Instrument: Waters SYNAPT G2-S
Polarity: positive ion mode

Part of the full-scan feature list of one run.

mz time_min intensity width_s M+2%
210.950 5.34 2.4e2 10 -
276.899 5.34 2.0e2 38 -
186.965 5.34 1.8e2 25 -
220.936 5.34 1.5e2 51 -
201.889 5.34 1.5e2 12 -
278.099 5.34 1.1e2 18 -
457.263 5.36 4.2e2 8 -
236.028 5.36 1.3e2 26 -
264.900 5.36 1.2e2 18 -
244.917 5.36 1.1e2 17 -
313.906 5.38 1.6e2 25 -
276.894 5.38 1.4e2 23 -
132.975 5.38 1.4e2 13 -
286.891 5.38 1.2e2 35 -
224.956 5.38 1.2e2 9 -
277.096 5.39 7.6e2 14 -
195.968 5.39 1.8e2 30 -
371.227 5.41 1.7e3 6 -
416.285 5.41 6.9e2 6 -
199.151 5.41 2.9e2 15 -
195.959 5.41 2.3e2 61 -
409.183 5.43 1.7e3 6 8
388.254 5.43 9.3e2 6 -
448.275 5.43 2.3e2 10 -
216.941 5.43 2.3e2 22 -
467.245 5.43 2.2e2 9 -
165.988 5.43 1.7e2 8 -
258.151 5.43 1.6e2 19 -
251.163 5.43 1.5e2 24 -
178.990 5.43 1.3e2 24 -
186.923 5.43 1.2e2 11 -
177.111 5.43 1.1e2 6 -
453.230 5.44 1.2e3 7 -
469.204 5.44 3.0e2 8 -
476.309 5.44 2.1e2 6 -
435.220 5.44 2.0e2 8 -
225.911 5.44 1.8e2 20 -
295.895 5.44 1.8e2 36 -
154.983 5.44 1.6e2 12 -
110.009 5.44 1.2e2 12 -
212.965 5.44 1.2e2 10 -
105.955 5.44 1.1e2 18 -
125.963 5.47 1.8e2 107 -
296.905 5.47 1.8e2 28 -
132.003 5.47 1.7e2 10 -
288.923 5.47 1.6e2 10 -
196.002 5.47 1.4e2 59 -
133.975 5.47 1.3e2 9 -
223.909 5.47 1.2e2 12 -
414.841 5.47 1.2e2 9 -
407.188 5.49 3.1e2 11 -
429.171 5.49 2.7e2 4 -
233.070 5.49 2.0e2 46 -
170.963 5.49 1.7e2 18 -
142.962 5.49 1.6e2 41 -
160.917 5.49 1.1e2 11 -
383.211 5.49 1.1e2 22 -
471.354 5.51 3.3e2 5 -
333.152 5.51 2.6e2 7 -
273.095 5.51 2.1e2 13 -
183.932 5.51 2.0e2 34 -
259.892 5.51 1.4e2 9 -
100.076 5.51 1.4e2 9 -
128.020 5.51 1.3e2 20 -
150.128 5.51 1.1e2 10 -
224.927 5.51 1.1e2 8 -
319.173 5.52 2.8e2 6 -
287.890 5.52 2.0e2 28 -
303.141 5.52 1.8e2 12 -
209.928 5.52 1.7e2 11 -
217.860 5.52 1.5e2 72 -
409.206 5.52 1.3e2 9 -
183.913 5.54 3.2e2 14 -
189.002 5.54 1.5e2 6 -
153.959 5.56 1.8e2 23 -
223.906 5.56 1.7e2 40 -
180.948 5.56 1.6e2 81 -
163.111 5.56 1.4e2 9 -
237.938 5.57 1.7e2 23 -
231.120 5.57 1.5e2 14 -
230.960 5.57 1.5e2 16 -
177.949 5.59 4.0e2 177 -
289.161 5.59 2.2e2 10 -
199.094 5.59 1.8e2 21 -
157.973 5.59 1.5e2 17 -
148.039 5.59 1.5e2 14 -
233.099 5.59 1.5e2 22 -
365.104 5.59 1.3e2 20 -
212.919 5.59 1.2e2 47 -
282.979 5.59 1.1e2 8 -
298.880 5.62 2.0e2 9 -
165.983 5.62 1.8e2 16 -
125.003 5.62 1.6e2 53 -
169.088 5.62 1.5e2 7 -
204.026 5.62 1.1e2 13 -
283.151 5.62 1.1e2 8 -
321.150 5.62 1.1e2 8 -
245.135 5.64 1.3e3 9 -
199.996 5.64 3.1e2 31 -
301.142 5.64 1.6e2 18 -
